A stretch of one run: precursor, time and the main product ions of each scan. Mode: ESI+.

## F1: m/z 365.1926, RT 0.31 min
<x>119.1025 185.0426 186.0726 192.0585 217.9743 230.0643 236.0468 237.0672 238.9890 243.8271 254.9022 258.0281 272.9565 274.0357 289.0415 290.0776 293.0742 321.1259 323.0042 348.1634 349.2090 358.2049</x>
<intensity>95 67 67 81 65 77 74 88 100 74 72 65 81 68 77 84 82 86 75 96 77 72</intensity>

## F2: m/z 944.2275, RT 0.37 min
<x>227.0410 308.8302 310.9072 396.9758 440.1275 502.9328 667.8588 679.9092 686.8896 707.2935 720.9747 725.6678 738.3781 757.5490 761.8431 764.1846 767.9129 768.9885 772.4962 802.7498 883.8992 924.0085</x>
<intensity>48 58 83 60 100 67 71 48 71 94 73 62 90 69 52 56 90 73 50 69 71 60</intensity>

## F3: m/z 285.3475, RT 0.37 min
<x>141.1608 164.9797 167.1444 183.1096 191.1853 199.1169 200.9640 226.9840 253.8199 266.2490 278.0588 283.1115 283.1581 283.2186 283.2588</x>
<intensity>79 62 80 67 72 92 51 26 64 52 100 70 66 48 54</intensity>

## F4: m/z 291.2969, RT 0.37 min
<x>114.0541 126.8283 132.0619 140.1084 142.1244 143.1269 159.0937 160.1300 161.1419 173.0263 174.8948 185.0424 207.1028 218.9888 221.9609 226.8431 252.9774 257.1433 273.2186 274.2233 275.2259 289.1123</x>
<intensity>15 19 17 15 28 18 15 100 15 16 14 17 12 13 12 15 12 22 16 32 11 17</intensity>

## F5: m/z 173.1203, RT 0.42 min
<x>113.0194 116.9902 126.1233 129.0190 142.9726 144.9589 146.0293 153.9607 154.9671 154.9919 156.1136 157.0872 158.1099 161.0092</x>
<intensity>89 65 18 68 100 52 56 50 47 48 97 61 70 45</intensity>

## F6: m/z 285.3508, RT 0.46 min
<x>115.9660 116.0303 121.0954 127.1086 131.1034 155.1407 160.1370 172.9897 193.9936 194.1100 230.7860 243.1036 251.9215 260.9319 261.2309 281.8508</x>
<intensity>100 33 94 98 94 73 71 100 67 52 73 58 81 31 92 10</intensity>

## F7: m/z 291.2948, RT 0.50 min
<x>90.0857 140.1132 145.1004 158.1190 160.0146 160.0539 160.1289 173.0735 210.9403 232.9918 233.0161 240.9430 244.0849 251.0885 266.9086 273.2131 274.2234 275.2292 278.0953 284.2913 289.1259 289.2071</x>
<intensity>33 33 35 37 30 27 100 35 31 30 9 31 33 21 26 48 10 35 19 9 24 29</intensity>

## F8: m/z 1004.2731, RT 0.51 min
<x>227.0650 386.2463 413.2750 600.8830 781.9319 787.9749 802.2821 821.9749 827.9700 838.9877 860.3310 865.5155 912.6306 916.7106 927.1867 930.8073 941.1071 943.9790 945.0093 945.8375 946.0150 970.8392</x>
<intensity>50 30 39 28 30 26 23 18 47 22 22 34 21 25 19 18 26 100 68 19 27 32</intensity>

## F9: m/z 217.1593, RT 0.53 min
<x>129.9825 140.0872 147.0338 157.0773 172.9949 175.0080 183.1338 191.9895 197.9628 201.9948 215.0580</x>
<intensity>65 63 72 95 79 100 63 82 77 60 56</intensity>

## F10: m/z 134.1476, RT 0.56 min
<x>112.0211 113.9669 113.9818 116.1096 117.0417 127.0278</x>
<intensity>96 94 37 100 100 49</intensity>

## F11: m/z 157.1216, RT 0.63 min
<x>139.9814 140.9601 141.9588 155.1412</x>
<intensity>28 42 100 27</intensity>

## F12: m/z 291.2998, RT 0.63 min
<x>102.0886 107.1085 133.0678 146.9375 157.0949 160.1329 161.1383 166.9742 183.0882 203.1533 229.0002 248.0459 253.1866 263.1642 269.0651 273.2042 273.2176 273.2317 274.2071 281.0532 289.2953</x>
<intensity>43 40 54 50 48 100 54 35 12 43 46 39 40 80 46 46 16 52 57 39 48</intensity>

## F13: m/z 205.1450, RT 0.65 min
<x>116.0175 130.0621 141.0475 143.0014 144.0789 144.9903 145.9337 146.0584 146.9616 158.9609 161.0398 163.9413 164.0407 165.9499 172.9715 186.9587 186.9966 187.9610 188.0677 189.0729 200.9134 203.0427</x>
<intensity>35 51 37 25 26 34 43 31 27 29 46 41 37 24 40 76 41 34 61 100 42 30</intensity>

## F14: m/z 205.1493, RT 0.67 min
<x>94.0683 112.0824 113.9437 128.0459 128.9458 129.9464 133.0701 145.9286 146.0609 146.9881 149.0531 158.9634 161.9476 162.1375 163.9418 168.9961 183.0909 186.9573 188.0687 188.2257 189.1222 203.0515</x>
<intensity>29 25 23 23 23 23 25 35 40 28 29 24 23 24 21 27 24 25 100 32 21 27</intensity>

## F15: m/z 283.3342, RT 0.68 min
<x>80.9192 97.0930 122.9572 133.0838 133.1504 147.0291 165.1282 185.0399 193.9937 201.0601 201.1899 204.1557 224.0024 225.0727 239.0413 247.2381 254.8737 265.2535 281.1400</x>
<intensity>98 74 50 74 20 63 78 80 94 70 54 74 85 100 57 59 41 80 81</intensity>

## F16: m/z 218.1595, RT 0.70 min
<x>107.9006 131.0009 135.0420 163.0991 199.1292 199.1601 202.0232 216.0865</x>
<intensity>72 83 65 86 57 42 100 71</intensity>

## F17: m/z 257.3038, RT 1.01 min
<x>144.9232 163.9616 213.8431 214.8189</x>
<intensity>85 100 49 66</intensity>

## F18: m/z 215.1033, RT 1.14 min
<x>121.0626 128.9841 151.0540 168.0789 174.9911 213.1511</x>
<intensity>100 68 68 30 85 72</intensity>

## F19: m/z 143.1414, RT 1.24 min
<x>97.9673 102.0482 107.0918 110.0962 113.9627 122.1090 125.9826 127.9488 128.0681</x>
<intensity>78 71 100 82 76 27 69 84 87</intensity>

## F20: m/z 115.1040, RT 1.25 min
<x>97.9555 110.9748</x>
<intensity>79 100</intensity>

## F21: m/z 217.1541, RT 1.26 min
<x>110.9727 128.9095 131.0076 158.9131 159.9607 161.7980 170.9778 174.9843 176.9507 176.9877 177.9526 180.1198 192.9952 198.0383 200.0229 200.1126 203.9877 215.0754</x>
<intensity>37 56 51 60 38 62 100 19 67 73 48 89 49 60 60 45 71 58</intensity>

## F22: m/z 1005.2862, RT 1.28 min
<x>249.1154 527.1720 629.5101 673.8317 739.1946 749.1113 844.0150 848.5357 913.8751 914.7656 924.5045 928.4412 943.9890 944.9788 945.0665 946.1923 946.4433</x>
<intensity>3 18 11 18 21 13 13 12 19 9 16 18 100 39 19 5 12</intensity>

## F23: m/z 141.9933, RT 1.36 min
<x>95.1208 97.9220 97.9633 106.0196 107.0856 113.0976 121.9740 123.1203 125.1005 131.0531 132.0458 139.9772 140.1141 141.9917</x>
<intensity>31 27 35 44 36 48 52 42 43 40 15 100 32 41</intensity>

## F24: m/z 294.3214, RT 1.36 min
<x>102.0903 125.8597 160.1328 183.9450 214.8652 226.8819 236.0049 236.8953 256.2664 267.2757 275.2586 288.7197</x>
<intensity>35 36 100 35 48 27 44 43 49 10 35 77</intensity>

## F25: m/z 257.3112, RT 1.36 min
<x>146.9637 153.1223 167.0304 170.0112 196.1164 204.9293 207.0539 218.0120 218.9591 239.1546 240.1465 249.9386 255.1146</x>
<intensity>73 98 62 63 96 100 44 65 85 33 90 50 90</intensity>

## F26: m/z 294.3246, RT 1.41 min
<x>79.0736 142.1223 160.1305 161.0672 161.1480 169.1613 179.0690 182.8052 189.7873 209.1176 222.0733 233.1403 250.9778 252.7872 259.0159 270.9805 277.1766 286.1761 292.2227</x>
<intensity>58 70 100 61 18 32 32 39 75 49 49 38 49 18 68 58 47 15 72</intensity>

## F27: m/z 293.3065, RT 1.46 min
<x>101.9498 110.9686 121.8564 131.0236 137.1053 142.1270 160.1309 161.1390 161.1438 187.9744 208.9682 232.0209 233.0829 273.2143 275.1038 278.0521</x>
<intensity>13 13 18 12 23 12 100 14 18 14 12 13 14 12 12 17</intensity>

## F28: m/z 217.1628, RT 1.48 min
<x>125.9826 130.0052 142.9036 174.9895 181.0555 193.0053 194.9396 215.0871</x>
<intensity>70 57 51 53 68 52 100 60</intensity>

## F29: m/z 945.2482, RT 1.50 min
<x>349.1195 349.1455 485.7858 507.2705 580.8743 614.6766 653.8997 671.8344 752.9503 773.4865 809.6254 814.3143 816.3711 830.6000 853.0104 871.9431 895.5736 908.0499 909.8135 922.3339 923.0289 932.3438</x>
<intensity>77 45 51 70 77 64 51 62 81 85 66 74 77 74 64 100 55 47 98 79 60 68</intensity>

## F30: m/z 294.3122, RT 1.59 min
<x>131.0737 160.1371 161.1357 175.0712 205.0178 205.0463 207.9886 248.8674 250.9528 255.9132 274.2186 279.0617 292.2162</x>
<intensity>77 75 61 41 54 59 57 21 49 21 100 41 64</intensity>

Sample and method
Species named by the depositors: Homo sapiens
Mass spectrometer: maXis
Dataset: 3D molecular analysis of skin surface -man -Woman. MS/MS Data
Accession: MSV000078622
